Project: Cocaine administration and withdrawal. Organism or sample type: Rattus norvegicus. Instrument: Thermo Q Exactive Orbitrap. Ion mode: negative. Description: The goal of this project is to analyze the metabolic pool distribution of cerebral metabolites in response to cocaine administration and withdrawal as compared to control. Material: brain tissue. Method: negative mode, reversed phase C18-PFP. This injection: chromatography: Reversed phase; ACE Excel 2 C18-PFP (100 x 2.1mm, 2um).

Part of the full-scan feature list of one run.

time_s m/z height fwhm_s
358 644.9 2.5e4 11
358 535.6 2.3e4 6
358 839.8 2.0e4 7
358 581.8 1.8e4 2
358 408.2 1.5e4 3
358 405.3 1.4e4 3
358 523.3 1.3e4 3
358 968.9 1.2e4 14
358 724.5 1.1e4 12
358 562.8 1.1e4 4
358 335.3 1.0e4 2
358 915.7 9.6e3 8
358 771.6 9.2e3 12
358 371.5 9.2e3 5
358 991.8 8.6e3 6
358 764.8 6.4e3 3
359 658.2 1.4e4 4
359 406.3 1.1e4 9
359 804.1 1.1e4 7
359 917.5 1.1e4 6
359 941.4 8.2e3 5
359 768.6 7.4e3 6
359 707.7 6.9e3 4
359 441.1 6.5e3 4
359 613.2 6.2e3 4
359 862.1 2.0e4 7
359 980.7 1.6e4 5
359 951.8 1.5e4 5
359 805.0 1.3e4 5
359 313.3 8.3e3 2
359 302.3 8.2e3 3
359 566.7 8.0e3 5
360 657.7 2.2e4 5
360 849.7 1.8e4 5
360 853.8 1.3e4 6
360 604.1 9.6e3 4
360 666.7 8.9e3 7
360 567.3 8.1e3 3
360 851.8 5.9e3 5
360 398.2 2.2e4 4
360 990.1 2.0e4 6
360 649.1 1.5e4 7
360 817.2 1.5e4 4
360 741.8 1.4e4 4
360 452.4 1.3e4 5
360 688.4 9.1e3 3
360 988.7 8.6e3 3
360 604.8 8.0e3 4
360 181.1 6.8e3 8
360 641.8 6.2e3 4
360 772.7 5.5e3 6
360 595.3 2.8e4 4
360 898.4 2.3e4 6
360 650.9 1.2e4 6
360 373.2 1.1e4 10
360 667.3 1.0e4 5
360 453.4 7.7e3 2
360 363.4 6.8e3 6
361 351.5 2.9e4 3
361 840.8 2.2e4 4
361 898.1 1.9e4 3
361 631.9 1.5e4 3
361 364.4 1.5e4 4
361 677.8 1.1e4 6
361 904.6 1.1e4 6
361 479.5 7.7e3 8
361 770.5 6.4e3 4
361 425.5 5.6e3 2
361 822.2 1.6e4 7
361 605.7 1.4e4 3
361 745.6 1.4e4 5
361 888.2 1.4e4 8
361 448.5 1.1e4 6
361 712.3 8.2e3 7
361 866.3 7.3e3 9
361 87.1 6.8e3 5
361 291.3 6.4e3 6
362 634.9 1.7e4 10
362 879.8 1.4e4 5
362 121.0 1.2e4 2
362 795.4 1.1e4 3
362 990.9 9.9e3 9
362 912.7 9.6e3 4
362 916.4 8.2e3 6
362 756.6 7.9e3 4
362 737.4 7.7e3 7
362 835.9 7.2e3 5
362 852.5 7.1e3 4
362 690.7 6.8e3 10
362 239.2 6.6e3 9
362 940.8 6.6e3 3
362 975.6 3.6e4 10
362 659.1 1.9e4 4
362 327.2 1.7e4 6
362 816.1 1.5e4 6
362 663.9 1.4e4 13
362 625.7 1.1e4 4
362 651.4 1.0e4 4
362 95.0 9.6e3 7
362 337.4 6.2e3 4
